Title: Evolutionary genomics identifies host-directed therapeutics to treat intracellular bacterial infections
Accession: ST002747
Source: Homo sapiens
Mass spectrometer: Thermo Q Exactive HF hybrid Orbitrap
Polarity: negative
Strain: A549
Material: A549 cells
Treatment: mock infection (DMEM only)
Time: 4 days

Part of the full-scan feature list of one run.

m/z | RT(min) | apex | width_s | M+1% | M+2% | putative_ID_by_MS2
255.822 | 0.38 | 1.9e6 | 1 | - | - |
257.819 | 0.38 | 1.8e6 | 1 | - | - |
273.827 | 0.39 | 2.0e6 | 2 | - | - |
275.824 | 0.39 | 1.9e6 | 2 | - | - |
248.960 | 0.40 | 2.0e6 | 2 | - | - |
298.943 | 0.41 | 6.7e7 | 3 | 4 | 5 |
325.184 | 0.41 | 2.1e6 | 3 | 18 | - |
435.958 | 0.41 | 1.9e6 | 3 | - | - |
311.169 | 0.41 | 1.7e6 | 3 | 17 | - | C17H27O3S-
255.233 | 0.42 | 3.7e6 | 3 | - | - |
391.289 | 0.44 | 1.9e7 | 2 | 26 | - |
305.023 | 0.44 | 1.9e7 | 1 | 9 | - |
291.007 | 0.44 | 1.7e7 | 1 | 7 | - |
358.995 | 0.44 | 1.5e7 | 1 | 9 | - |
440.998 | 0.44 | 1.3e7 | 1 | 12 | - |
377.273 | 0.44 | 7.2e6 | 2 | - | - |
276.992 | 0.44 | 6.2e6 | 1 | - | - |
605.005 | 0.44 | 5.8e6 | 1 | - | - |
223.019 | 0.44 | 5.2e6 | 1 | - | - |
508.985 | 0.44 | 5.1e6 | 1 | 10 | - |
426.982 | 0.44 | 4.7e6 | 1 | - | - |
344.979 | 0.44 | 4.0e6 | 1 | - | - |
687.008 | 0.44 | 3.6e6 | 2 | - | - |
590.989 | 0.44 | 3.4e6 | 1 | - | - |
375.274 | 0.44 | 3.3e6 | 3 | - | - |
374.014 | 0.44 | 3.0e6 | 1 | - | - |
672.993 | 0.44 | 2.6e6 | 1 | - | - |
333.156 | 0.44 | 1.8e6 | 2 | - | - |
407.192 | 0.44 | 1.8e6 | 2 | - | - |
242.176 | 0.46 | 1.7e6 | 3 | 15 | - | C13H24NO3-
293.176 | 0.53 | 4.8e6 | 2 | 18 | 2 |
339.265 | 0.61 | 1.7e7 | 3 | 21 | 3 |
402.261 | 0.61 | 2.6e6 | 3 | 22 | 4 |
277.181 | 0.68 | 7.1e6 | 3 | 17 | 2 |
265.148 | 0.70 | 6.2e6 | 3 | 15 | 4 |
297.153 | 0.70 | 1.8e6 | 4 | 20 | 6 |
311.169 | 0.84 | 4.9e6 | 5 | 18 | 5 | C17H27O3S-
293.179 | 1.00 | 1.7e6 | 4 | 16 | 4 |
325.184 | 1.01 | 3.9e6 | 6 | 21 | 5 | C18H29O3S-
621.305 | 1.06 | 1.8e6 | 4 | 31 | 8 | LPI 20:3, C29H51O12P [M-H]-
526.258 | 1.11 | 2.1e6 | 3 | 28 | 6 |
271.228 | 1.12 | 2.0e6 | 8 | 19 | - | C16H31O3-
552.331 | 1.12 | 1.7e6 | 3 | 35 | - |
485.283 | 1.14 | 1.9e8 | 3 | 32 | 6 |
547.284 | 1.14 | 2.5e6 | 3 | 36 | - |
578.316 | 1.14 | 2.0e6 | 3 | 39 | - |
569.315 | 1.15 | 4.6e6 | 3 | 39 | 12 |
570.261 | 1.15 | 2.4e6 | 3 | 35 | - |
567.286 | 1.15 | 1.7e6 | 4 | 43 | - |
502.258 | 1.22 | 1.8e6 | 3 | 26 | 5 |
500.279 | 1.24 | 4.3e6 | 2 | 29 | 5 |
339.200 | 1.24 | 2.1e6 | 6 | 26 | 4 |
478.258 | 1.27 | 1.7e6 | 3 | 25 | 4 |
552.274 | 1.36 | 5.7e6 | 3 | 33 | 7 |
528.274 | 1.42 | 2.7e7 | 3 | 29 | 6 |
554.347 | 1.48 | 2.6e6 | 3 | 30 | 6 |
540.331 | 1.48 | 2.2e6 | 3 | 28 | 6 |
473.283 | 1.51 | 2.7e6 | 4 | 32 | 6 |
554.347 | 1.63 | 1.2e7 | 3 | 30 | 6 |
540.331 | 1.63 | 1.0e7 | 3 | 29 | 5 | LPC 16:0, C24H50NO7P [M+HCOO]-
502.294 | 1.64 | 1.8e6 | 3 | 33 | - |
580.363 | 1.66 | 7.0e6 | 3 | 34 | 6 |
566.347 | 1.66 | 5.9e6 | 3 | 32 | 6 | LPC 18:1, C26H52NO7P [M+HCOO]-
452.279 | 1.66 | 5.6e6 | 3 | 24 | 4 |
599.321 | 1.67 | 8.1e6 | 3 | 31 | 7 | LPI 18:0, C27H53O12P [M-H]-
524.300 | 1.67 | 2.3e6 | 4 | 24 | 8 |
478.294 | 1.70 | 3.2e6 | 3 | 23 | 4 | LPE 18:1, C23H46NO7P [M-H]-
301.217 | 1.70 | 2.2e6 | 3 | 21 | - |
554.289 | 1.74 | 1.8e6 | 3 | 30 | 6 |
390.269 | 1.78 | 1.9e6 | 3 | 24 | 4 |
587.407 | 1.78 | 5.2e6 | 3 | 30 | 6 |
573.391 | 1.78 | 4.1e6 | 3 | 30 | 7 |
580.363 | 1.81 | 2.1e6 | 6 | 30 | 8 |
566.347 | 1.81 | 1.8e6 | 5 | 32 | 10 | LPC 18:1, C26H52NO7P [M+HCOO]-
485.338 | 1.82 | 3.9e6 | 3 | 26 | 4 |
478.294 | 1.85 | 4.5e6 | 4 | 26 | 5 |
293.176 | 1.85 | 1.8e6 | 13 | - | - | C17H25O4-
227.201 | 1.86 | 3.4e7 | 4 | 16 | 1 |
538.352 | 1.86 | 2.2e6 | 3 | 23 | 7 |
524.336 | 1.86 | 2.0e6 | 3 | 29 | 9 |
530.289 | 1.88 | 9.2e6 | 3 | 27 | 6 |
608.358 | 1.90 | 2.7e6 | 3 | 29 | 8 |
594.342 | 1.90 | 2.0e6 | 3 | 37 | 9 |
277.217 | 1.91 | 6.1e6 | 4 | 20 | 2 |
436.283 | 1.92 | 2.6e7 | 3 | 24 | 3 |
540.368 | 1.92 | 4.9e6 | 3 | 29 | 6 |
526.352 | 1.92 | 4.1e6 | 3 | 29 | 7 |
506.289 | 1.96 | 8.8e6 | 3 | 29 | 5 |
327.233 | 1.98 | 2.8e7 | 3 | 24 | 3 | C22H31O2-
438.299 | 1.98 | 2.5e6 | 3 | 23 | 3 |
253.217 | 2.07 | 2.7e7 | 4 | 19 | 1 |
462.299 | 2.09 | 3.4e6 | 5 | 28 | 5 |
303.233 | 2.21 | 4.6e7 | 3 | 23 | 3 | C20H32O2 [M-H]-
241.217 | 2.32 | 2.1e6 | 4 | 17 | 2 |
291.233 | 2.37 | 1.9e6 | 3 | 23 | 2 |
329.249 | 2.44 | 2.2e6 | 3 | 26 | - |
568.363 | 2.50 | 5.4e6 | 3 | 32 | 6 | LPC 18:0, C26H54NO7P [M+HCOO]-
582.378 | 2.50 | 6.5e6 | 3 | 32 | 7 | LPC 18:0, C26H54NO7P [M+CH3COO]-
279.233 | 2.53 | 2.0e7 | 4 | 20 | 2 |
329.249 | 2.53 | 8.5e6 | 3 | 27 | 3 |
267.233 | 2.55 | 1.9e6 | 4 | 17 | - |
480.310 | 2.55 | 2.1e7 | 3 | 26 | 4 |
305.249 | 2.72 | 8.1e6 | 4 | 23 | 2 |
355.264 | 2.80 | 3.9e6 | 3 | 27 | 4 |
389.291 | 2.81 | 3.2e6 | 3 | 26 | - |
337.236 | 2.83 | 1.8e6 | 4 | 22 | - |
255.233 | 2.84 | 1.4e8 | 3 | 17 | 2 |
293.176 | 2.84 | 2.9e6 | 5 | 26 | - | C17H25O4-
387.252 | 2.85 | 3.2e6 | 3 | 35 | - |
305.249 | 2.86 | 1.9e8 | 3 | 23 | 2 |
439.307 | 2.86 | 5.3e6 | 3 | 24 | - |
415.262 | 2.86 | 3.0e6 | 3 | 23 | 27 |
425.291 | 2.86 | 2.7e6 | 3 | 28 | - |
611.505 | 2.86 | 2.5e6 | 2 | 49 | - |
339.233 | 2.87 | 2.4e6 | 3 | 26 | - |
464.315 | 2.89 | 1.8e7 | 4 | 26 | 4 |
415.307 | 2.96 | 1.4e7 | 3 | 26 | 3 |
401.291 | 2.96 | 6.5e6 | 3 | 26 | 3 |
391.263 | 2.96 | 4.7e6 | 3 | 22 | 31 |
331.264 | 3.00 | 8.9e6 | 4 | 26 | 3 |
293.249 | 3.00 | 2.7e6 | 3 | 21 | - |
613.524 | 3.01 | 2.7e6 | 4 | 45 | 10 |
281.249 | 3.02 | 2.5e8 | 4 | 20 | 2 |
363.252 | 3.02 | 4.6e6 | 4 | 25 | - |
563.505 | 3.02 | 4.2e6 | 3 | 46 | - | C36H67O4-
394.263 | 3.04 | 2.0e6 | 10 | - | - |
534.303 | 3.05 | 1.7e6 | 3 | 28 | - |
547.308 | 3.09 | 3.4e6 | 4 | 33 | 8 |
533.292 | 3.09 | 2.0e6 | 4 | - | - |
931.618 | 3.10 | 4.8e6 | 2 | 55 | 27 | C54H91O8S2-
331.264 | 3.10 | 3.6e6 | 3 | 33 | - |
953.599 | 3.10 | 2.5e6 | 3 | 65 | 31 |
465.304 | 3.11 | 2.1e8 | 3 | 31 | 3 |
319.264 | 3.12 | 9.6e6 | 2 | 26 | - |
377.273 | 3.13 | 4.3e6 | 56 | 24 | - |
584.300 | 3.13 | 2.1e6 | 2 | 29 | - |
307.264 | 3.18 | 2.5e7 | 6 | 23 | 2 |
269.249 | 3.21 | 3.1e6 | 3 | 22 | - |
357.280 | 3.21 | 2.0e6 | 2 | 29 | 6 |
472.347 | 3.28 | 2.3e6 | 3 | 33 | - |
295.264 | 3.30 | 2.4e6 | 4 | - | - |
383.296 | 3.33 | 1.7e6 | 2 | 29 | - |
333.280 | 3.39 | 1.9e7 | 2 | 24 | 3 |
417.322 | 3.47 | 4.3e6 | 3 | 29 | - |
718.215 | 3.49 | 2.2e6 | 3 | 29 | 10 |
492.346 | 3.49 | 1.4e7 | 3 | 25 | 3 |
391.289 | 3.49 | 1.0e7 | 49 | 23 | 3 |
365.267 | 3.49 | 6.2e6 | 3 | 20 | - |
567.536 | 3.49 | 4.8e6 | 2 | 34 | 11 | C36H71O4-
615.540 | 3.49 | 4.8e6 | 3 | 40 | 10 |
394.263 | 3.49 | 3.2e6 | 5 | 18 | - |
447.271 | 3.49 | 2.3e6 | 3 | 20 | - |
468.315 | 3.49 | 2.0e6 | 2 | 32 | - |
508.350 | 3.49 | 2.0e6 | 4 | 37 | - |
506.378 | 3.49 | 1.9e6 | 4 | - | - |
283.264 | 3.50 | 2.7e8 | 3 | 19 | 2 |
293.176 | 3.50 | 4.1e6 | 4 | 18 | - | C17H25O4-
367.244 | 3.50 | 2.6e6 | 4 | 20 | 42 |
359.296 | 3.57 | 2.4e6 | 3 | 22 | 3 |
309.280 | 3.58 | 2.3e7 | 4 | 22 | 3 |
765.473 | 3.62 | 2.7e6 | 3 | 47 | 11 |
385.311 | 3.65 | 1.9e6 | 3 | 30 | - |
865.504 | 3.66 | 6.1e7 | 3 | 56 | 17 |
474.362 | 3.66 | 5.5e6 | 3 | 31 | 4 |
947.507 | 3.66 | 2.0e6 | 3 | 59 | 24 |
791.489 | 3.69 | 1.9e7 | 5 | 49 | 13 |
335.296 | 3.72 | 5.4e6 | 3 | 25 | 3 |
717.473 | 3.77 | 4.6e6 | 6 | 42 | 12 | PG 32:2, C38H71O10P [M-H]-
867.520 | 3.77 | 2.5e6 | 3 | 62 | 19 | C50H77O10P [M-H]-
383.353 | 3.78 | 2.2e6 | 11 | 26 | - |
841.504 | 3.79 | 4.2e6 | 4 | 57 | - | PG 42:10, C48H75O10P [M-H]-
817.504 | 3.80 | 2.1e7 | 4 | 48 | 15 |
843.518 | 3.80 | 2.5e6 | 3 | 45 | 13 |
767.488 | 3.82 | 1.9e6 | 6 | 42 | - | C42H73O10P [M-H]-
746.247 | 3.84 | 2.3e6 | 3 | 30 | 12 |
562.388 | 3.85 | 2.8e6 | 4 | 35 | 7 |
607.423 | 3.86 | 2.9e6 | 3 | 36 | 8 |
593.407 | 3.86 | 1.7e6 | 3 | 36 | 8 |
805.489 | 3.88 | 5.5e6 | 4 | 47 | 13 | PI 32:2, C41H75O13P [M-H]-
361.311 | 3.88 | 1.8e6 | 4 | 28 | - |
743.488 | 3.89 | 6.6e6 | 8 | 48 | 13 | PG 34:3, C40H73O10P [M-H]-
867.520 | 3.89 | 1.8e7 | 3 | 56 | 18 |
843.520 | 3.92 | 8.5e6 | 3 | 55 | 17 | PG 42:9, C48H77O10P [M-H]-
855.508 | 3.93 | 2.2e6 | 8 | 51 | 16 | PI 36:5, C45H77O13P [M-H]-
731.536 | 3.95 | 1.9e6 | 3 | 45 | 11 |
769.504 | 3.96 | 6.4e6 | 11 | 47 | 14 | PG 36:4, C42H75O10P [M-H]-
717.473 | 4.00 | 2.0e6 | 3 | 39 | - | PG 32:2, C38H71O10P [M-H]-
793.504 | 4.01 | 1.9e7 | 3 | 51 | - |
869.536 | 4.02 | 2.7e6 | 4 | 58 | 14 | PG 44:10, C50H79O10P [M-H]-
719.488 | 4.06 | 9.4e6 | 4 | 49 | 13 | PG 32:1, C38H73O10P [M-H]-
387.327 | 4.06 | 3.7e6 | 3 | 26 | 4 |
1354.785 | 4.06 | 6.7e6 | 3 | 71 | 31 | C65H116N3O26-
819.520 | 4.08 | 1.1e8 | 4 | 51 | 14 |
1151.707 | 4.12 | 1.2e7 | 4 | 74 | 27 |
311.296 | 4.12 | 6.4e6 | 3 | 22 | 3 |
745.504 | 4.13 | 3.6e7 | 7 | 47 | 12 | PG 34:2, C40H75O10P [M-H]-
845.535 | 4.17 | 1.5e7 | 4 | 54 | 17 | PG 42:8, C48H79O10P [M-H]-
869.535 | 4.17 | 2.6e6 | 5 | 64 | - | PG 44:10, C50H79O10P [M-H]-
831.505 | 4.20 | 8.9e6 | 4 | 52 | 13 | PI 34:3, C43H77O13P [M-H]-
834.588 | 4.20 | 1.9e6 | 4 | 58 | 18 |
337.311 | 4.20 | 5.8e6 | 6 | 24 | - |
881.520 | 4.20 | 4.6e6 | 7 | 51 | - | PI 38:6, C47H79O13P [M-H]-
580.215 | 4.20 | 3.3e6 | 3 | 29 | 6 |
822.539 | 4.21 | 1.9e6 | 5 | 34 | 9 |
643.435 | 4.22 | 1.7e6 | 9 | 41 | 12 | PA 32:2, C35H65O8P [M-H]-
795.520 | 4.25 | 7.8e6 | 10 | 49 | - | PG 38:5, C44H77O10P [M-H]-
771.519 | 4.26 | 3.6e7 | 6 | 47 | 13 |
907.536 | 4.26 | 5.0e6 | 4 | 54 | 18 | PI 40:7, C49H81O13P [M-H]-
774.278 | 4.26 | 2.3e6 | 4 | 32 | 16 |
807.504 | 4.27 | 9.2e6 | 4 | 46 | 13 | PI 32:1, C41H77O13P [M-H]-
363.327 | 4.28 | 5.5e6 | 4 | 30 | - |
857.520 | 4.31 | 4.2e7 | 3 | 51 | 14 |
833.520 | 4.31 | 4.2e7 | 5 | 49 | 14 |
782.499 | 4.34 | 3.5e6 | 4 | 44 | - | PS 36:4, C42H74NO10P [M-H]-
463.328 | 4.35 | 5.8e6 | 50 | 29 | 7 |
449.313 | 4.35 | 3.9e6 | 47 | 29 | 7 |
732.483 | 4.37 | 2.3e7 | 9 | 42 | 11 | PS 32:1, C38H72NO10P [M-H]-
821.535 | 4.37 | 1.8e7 | 5 | 52 | - | PG 40:6, C46H79O10P [M-H]-
883.536 | 4.38 | 7.0e7 | 5 | 52 | 16 | PI 38:5, C47H81O13P [M-H]-
719.488 | 4.38 | 3.0e6 | 4 | 43 | 15 | PG 32:1, C38H73O10P [M-H]-
733.551 | 4.42 | 2.3e7 | 4 | 42 | 12 |
797.535 | 4.42 | 1.7e7 | 5 | 51 | 14 | PG 38:4, C44H79O10P [M-H]-
719.536 | 4.42 | 1.4e7 | 4 | 44 | 10 |
564.404 | 4.42 | 2.0e6 | 4 | 33 | - | LPE 24:0, C29H60NO7P [M-H]-
808.515 | 4.43 | 3.9e6 | 6 | 47 | 15 | PS 38:5, C44H76NO10P [M-H]-
845.520 | 4.44 | 3.8e6 | 4 | 45 | - | PI 35:3, C44H79O13P [M-H]-
758.499 | 4.45 | 2.2e7 | 9 | 40 | 13 | PS 34:2, C40H74NO10P [M-H]-
745.504 | 4.45 | 6.5e6 | 7 | 56 | 19 | PG 34:2, C40H75O10P [M-H]-
754.297 | 4.45 | 4.7e6 | 4 | 32 | 6 |
721.504 | 4.45 | 3.3e6 | 4 | - | - |
871.536 | 4.49 | 5.3e6 | 4 | 55 | 15 | PI 37:4, C46H81O13P [M-H]-
786.532 | 4.49 | 2.4e6 | 15 | - | - | PC 32:3, C40H74NO8P [M+CH3COO]-
809.537 | 4.49 | 2.3e6 | 3 | 51 | - | PG 39:5, C45H79O10P [M-H]-
736.515 | 4.50 | 1.5e7 | 4 | 41 | 10 | PC 28:0, C36H72NO8P [M+CH3COO]-
784.515 | 4.50 | 4.1e6 | 19 | - | - | PS 36:3, C42H76NO10P [M-H]-
722.499 | 4.50 | 1.0e7 | 4 | 37 | 10 | PC 28:0, C36H72NO8P [M+HCOO]-
759.566 | 4.51 | 2.2e7 | 4 | 49 | 13 |
745.552 | 4.51 | 1.4e7 | 4 | 44 | 12 | SM 34:2;O2, C39H77N2O6P [M+HCOO]-
847.551 | 4.51 | 8.9e6 | 5 | 52 | 16 | PG 42:7, C48H81O10P [M-H]-
823.551 | 4.51 | 5.9e6 | 5 | 56 | 16 | PG 40:5, C46H81O10P [M-H]-
742.552 | 4.51 | 1.7e6 | 4 | 49 | 17 |
747.520 | 4.52 | 3.7e7 | 4 | - | - | PG 34:1, C40H77O10P [M-H]-
833.520 | 4.54 | 1.3e7 | 4 | 49 | 14 | PI 34:2, C43H79O13P [M-H]-
754.297 | 4.56 | 3.9e6 | 4 | 36 | 9 |
909.552 | 4.57 | 3.5e6 | 7 | 59 | - | PI 40:6, C49H83O13P [M-H]-
843.540 | 4.57 | 2.2e6 | 4 | 65 | 23 |
773.535 | 4.59 | 8.5e7 | 6 | 49 | - | PG 36:2, C42H79O10P [M-H]-
645.451 | 4.60 | 2.7e6 | 9 | - | - |
869.556 | 4.63 | 4.1e6 | 4 | 56 | - |
740.548 | 4.64 | 9.3e6 | 3 | 42 | 15 |
811.552 | 4.64 | 2.3e6 | 5 | - | - |
812.549 | 4.65 | 3.3e6 | 4 | 40 | 16 |
718.504 | 4.65 | 1.8e6 | 4 | 45 | 14 |
762.530 | 4.67 | 3.1e7 | 9 | 44 | 11 |
859.536 | 4.68 | 8.8e7 | 4 | 52 | 15 | PI 36:3, C45H81O13P [M-H]-
799.551 | 4.68 | 2.3e7 | 6 | 48 | 13 | PG 38:3, C44H81O10P [M-H]-
748.517 | 4.68 | 2.0e7 | 13 | 45 | 13 | PC 30:1, C38H74NO8P [M+HCOO]-
909.551 | 4.71 | 8.7e6 | 4 | 58 | - | PI 40:6, C49H83O13P [M-H]-
824.552 | 4.71 | 2.2e6 | 8 | - | - |
747.567 | 4.72 | 6.6e6 | 3 | 48 | 14 |
838.562 | 4.72 | 1.7e6 | 8 | 59 | 19 |
733.552 | 4.73 | 4.3e6 | 3 | 43 | 15 | SM 33:1;O2, C38H77N2O6P [M+HCOO]-
754.297 | 4.73 | 2.1e6 | 3 | 33 | - |
802.309 | 4.74 | 1.8e6 | 4 | 38 | - |
834.531 | 4.75 | 4.6e6 | 4 | - | - |
788.546 | 4.76 | 3.5e7 | 5 | 46 | 13 | PC 32:2, C40H76NO8P [M+CH3COO]-
775.534 | 4.76 | 1.1e7 | 4 | 28 | 6 |
771.530 | 4.77 | 3.1e6 | 9 | 48 | - |
835.536 | 4.78 | 2.6e7 | 4 | 48 | 14 | PI 34:1, C43H81O13P [M-H]-
608.247 | 4.79 | 7.3e6 | 3 | 29 | 5 |
862.555 | 4.79 | 1.9e7 | 8 | 30 | 7 |
861.551 | 4.82 | 3.6e7 | 7 | - | - | PI 36:2, C45H83O13P [M-H]-
339.327 | 4.82 | 5.1e6 | 4 | 26 | - |
885.552 | 4.84 | 1.8e8 | 6 | 50 | - | PI 38:4, C47H83O13P [M-H]-
365.342 | 4.85 | 1.4e7 | 4 | 27 | 4 |
736.494 | 4.87 | 4.1e6 | 4 | 43 | 12 | PE 36:5, C41H72NO8P [M-H]-
911.567 | 4.88 | 5.0e6 | 9 | 57 | 20 | PI 40:5, C49H85O13P [M-H]-
1497.047 | 4.88 | 2.3e6 | 4 | - | - |
810.531 | 4.89 | 1.4e7 | 5 | 49 | - |
825.566 | 4.90 | 2.4e6 | 7 | - | - | PG 40:4, C46H83O10P [M-H]-
747.520 | 4.90 | 2.8e7 | 4 | 46 | 11 |
1496.044 | 4.90 | 2.3e6 | 4 | - | - |
686.478 | 4.91 | 4.2e6 | 4 | 42 | 9 |
760.515 | 4.92 | 4.1e7 | 6 | 47 | - | PS 34:1, C40H76NO10P [M-H]-
391.358 | 4.93 | 5.2e6 | 4 | 33 | 4 |
824.546 | 4.95 | 2.6e6 | 5 | - | - | C45H79NO10P-
873.551 | 4.98 | 2.8e7 | 5 | 52 | 16 | PI 37:3, C46H83O13P [M-H]-
773.535 | 4.98 | 4.5e6 | 6 | - | - |
845.557 | 4.98 | 2.3e6 | 4 | - | - |
787.534 | 5.01 | 1.5e7 | 11 | - | - |
899.567 | 5.02 | 3.8e6 | 8 | 54 | - | PI 39:4, C48H85O13P [M-H]-
871.572 | 5.02 | 3.6e6 | 5 | 52 | - |
1450.134 | 5.05 | 2.1e6 | 4 | 86 | 48 |
1464.152 | 5.05 | 4.1e6 | 4 | 93 | 46 |
761.583 | 5.06 | 9.3e7 | 5 | 46 | 13 |
747.568 | 5.06 | 5.8e7 | 5 | 43 | 11 |
744.568 | 5.06 | 6.3e6 | 4 | 49 | 13 |
687.543 | 5.06 | 5.1e6 | 4 | 43 | 13 |
505.375 | 5.10 | 1.6e7 | 8 | 34 | 9 |
491.360 | 5.10 | 7.5e6 | 3 | 34 | 7 |
750.531 | 5.11 | 1.6e7 | 5 | 51 | 14 | PC 30:0, C38H76NO8P [M+HCOO]-
911.567 | 5.12 | 5.6e7 | 3 | 53 | - | PI 40:5, C49H85O13P [M-H]-
775.550 | 5.12 | 3.0e7 | 2 | - | - | PG 36:1, C42H81O10P [M-H]-
764.546 | 5.12 | 2.6e7 | 4 | 46 | 19 | PC 30:0, C38H76NO8P [M+CH3COO]-
773.535 | 5.12 | 1.1e7 | 3 | - | - |
861.551 | 5.12 | 7.9e8 | 3 | 52 | 16 | PI 36:2, C45H83O13P [M-H]-
353.200 | 5.12 | 2.5e6 | 5 | - | - |
869.558 | 5.12 | 2.0e6 | 2 | - | - |
887.567 | 5.13 | 1.7e9 | 3 | 53 | 17 | PI 38:3, C47H85O13P [M-H]-
801.567 | 5.13 | 1.6e8 | 5 | 47 | 13 | PG 38:2, C44H83O10P [M-H]-
221.892 | 5.13 | 1.6e7 | 3 | - | - |
221.899 | 5.13 | 1.1e7 | 3 | 23 | - |
301.788 | 5.13 | 9.5e6 | 3 | - | - |
821.556 | 5.13 | 6.5e6 | 5 | 50 | - |
222.150 | 5.13 | 5.8e6 | 3 | - | - |
888.468 | 5.13 | 4.8e6 | 4 | - | - |
888.034 | 5.13 | 4.7e6 | 4 | 45 | - |
859.573 | 5.13 | 4.5e6 | 3 | 46 | - |
301.797 | 5.14 | 5.8e6 | 3 | - | - |
794.535 | 5.14 | 4.2e6 | 4 | 62 | - |
925.583 | 5.14 | 2.3e6 | 4 | - | - |
899.567 | 5.15 | 2.8e7 | 4 | 55 | - | PI 39:4, C48H85O13P [M-H]-
885.550 | 5.15 | 1.7e7 | 4 | 47 | - | PI 38:4, C47H83O13P [M-H]-
222.143 | 5.15 | 7.7e6 | 3 | - | - |
700.495 | 5.15 | 3.7e6 | 4 | - | - |
937.582 | 5.15 | 2.9e6 | 4 | - | - |
297.153 | 5.15 | 2.5e6 | 5 | - | - |
913.582 | 5.15 | 2.1e8 | 3 | 56 | 18 | PI 40:4, C49H87O13P [M-H]-
786.530 | 5.15 | 1.7e8 | 3 | 45 | 14 | PS 36:2, C42H78NO10P [M-H]-
760.515 | 5.15 | 1.3e8 | 4 | 43 | 14 | PS 34:1, C40H76NO10P [M-H]-
774.530 | 5.15 | 8.9e7 | 4 | 43 | - | PS 35:1, C41H78NO10P [M-H]-
871.572 | 5.15 | 5.2e7 | 3 | 54 | 15 |
836.546 | 5.15 | 4.9e7 | 3 | 49 | - | PS 40:5, C46H80NO10P [M-H]-
875.567 | 5.15 | 4.3e7 | 4 | 58 | 20 | PI 37:2, C46H85O13P [M-H]-
810.531 | 5.15 | 3.0e7 | 3 | 55 | - |
847.572 | 5.15 | 2.6e7 | 3 | 49 | 16 |
824.546 | 5.15 | 1.1e7 | 4 | 54 | - | C45H79NO10P-
887.075 | 5.15 | 4.3e6 | 4 | 78 | - |
339.200 | 5.15 | 4.3e6 | 4 | - | - |
798.531 | 5.15 | 3.6e6 | 3 | - | - |
610.487 | 5.15 | 3.5e6 | 2 | - | - |
841.581 | 5.15 | 3.4e6 | 5 | - | - |
758.499 | 5.15 | 2.6e6 | 2 | - | - |
228.397 | 5.15 | 2.6e6 | 4 | - | - |
222.394 | 5.15 | 2.5e6 | 3 | - | - |
770.538 | 5.15 | 2.4e6 | 2 | - | - |
309.174 | 5.15 | 2.4e6 | 3 | - | - |
859.532 | 5.15 | 2.0e6 | 3 | - | - |
715.495 | 5.15 | 2.0e6 | 4 | - | - |
746.536 | 5.16 | 3.7e7 | 3 | 45 | 10 |
720.498 | 5.16 | 1.9e7 | 3 | 44 | 17 |
712.493 | 5.16 | 1.6e7 | 3 | 44 | - | PE 34:3, C39H72NO8P [M-H]-
673.482 | 5.16 | 1.3e7 | 3 | 50 | - |
659.514 | 5.16 | 7.5e6 | 3 | - | - |
311.169 | 5.16 | 6.9e6 | 4 | - | - | C17H27O3S-
885.590 | 5.16 | 4.8e6 | 3 | - | - |
670.484 | 5.16 | 3.2e6 | 3 | - | - |
835.534 | 5.16 | 2.7e6 | 3 | - | - |
733.504 | 5.16 | 2.1e6 | 2 | - | - |
228.403 | 5.16 | 2.0e6 | 2 | - | - |
812.546 | 5.17 | 2.7e8 | 3 | 53 | 15 |
800.547 | 5.17 | 2.7e7 | 4 | - | - | PS 37:2, C43H80NO10P [M-H]-
838.559 | 5.17 | 1.8e7 | 3 | 51 | - |
826.562 | 5.17 | 1.2e7 | 3 | - | - |
738.510 | 5.17 | 8.4e6 | 3 | 47 | - | PE 36:4, C41H74NO8P [M-H]-
901.577 | 5.17 | 8.1e6 | 4 | 62 | - |
325.184 | 5.17 | 7.3e6 | 4 | - | - |
265.148 | 5.17 | 6.0e6 | 4 | - | - |
850.560 | 5.17 | 5.2e6 | 3 | 66 | - |
804.577 | 5.17 | 4.3e6 | 5 | - | - |
784.515 | 5.17 | 3.8e6 | 3 | - | - |
772.551 | 5.17 | 3.5e6 | 2 | - | - |
589.452 | 5.17 | 3.4e6 | 3 | - | - |
744.521 | 5.17 | 3.2e6 | 5 | - | - |
834.529 | 5.17 | 2.6e6 | 2 | - | - |
686.477 | 5.17 | 2.3e6 | 2 | - | - |
377.273 | 5.17 | 1.7e6 | 3 | - | - |
827.583 | 5.17 | 2.0e7 | 2 | 48 | 18 | PG 40:3, C46H85O10P [M-H]-
759.519 | 5.17 | 8.4e6 | 3 | - | - | C41H76O10P-
840.578 | 5.17 | 6.1e6 | 5 | - | - |
799.550 | 5.17 | 5.3e6 | 2 | - | - | PG 38:3, C44H81O10P [M-H]-
702.546 | 5.17 | 5.0e6 | 3 | 42 | - |
773.546 | 5.21 | 7.9e6 | 4 | 39 | 12 |
1522.106 | 5.21 | 3.2e6 | 4 | 81 | 53 |
1508.091 | 5.22 | 2.1e6 | 3 | 90 | 46 |
716.525 | 5.22 | 1.8e6 | 4 | 52 | - |
793.571 | 5.22 | 2.8e6 | 4 | 14 | - |
301.794 | 5.23 | 2.7e6 | 3 | - | - |
887.567 | 5.24 | 5.5e8 | 5 | 53 | 17 | PI 38:3, C47H85O13P [M-H]-
221.892 | 5.24 | 5.2e6 | 5 | 16 | - |
222.143 | 5.24 | 2.7e6 | 5 | - | - |
221.899 | 5.24 | 3.9e6 | 5 | 19 | - |
762.509 | 5.24 | 2.2e6 | 5 | 63 | - | PE 38:6, C43H74NO8P [M-H]-
222.150 | 5.24 | 1.9e6 | 5 | - | - |
887.086 | 5.24 | 1.7e6 | 4 | - | - |
568.495 | 5.25 | 4.8e6 | 4 | 43 | 11 | C34H66NO5-
554.479 | 5.26 | 2.9e6 | 4 | 33 | - |
840.577 | 5.28 | 7.6e6 | 5 | 51 | 13 |
826.562 | 5.28 | 5.0e6 | 8 | - | - |
763.598 | 5.29 | 6.5e6 | 4 | 46 | 12 |
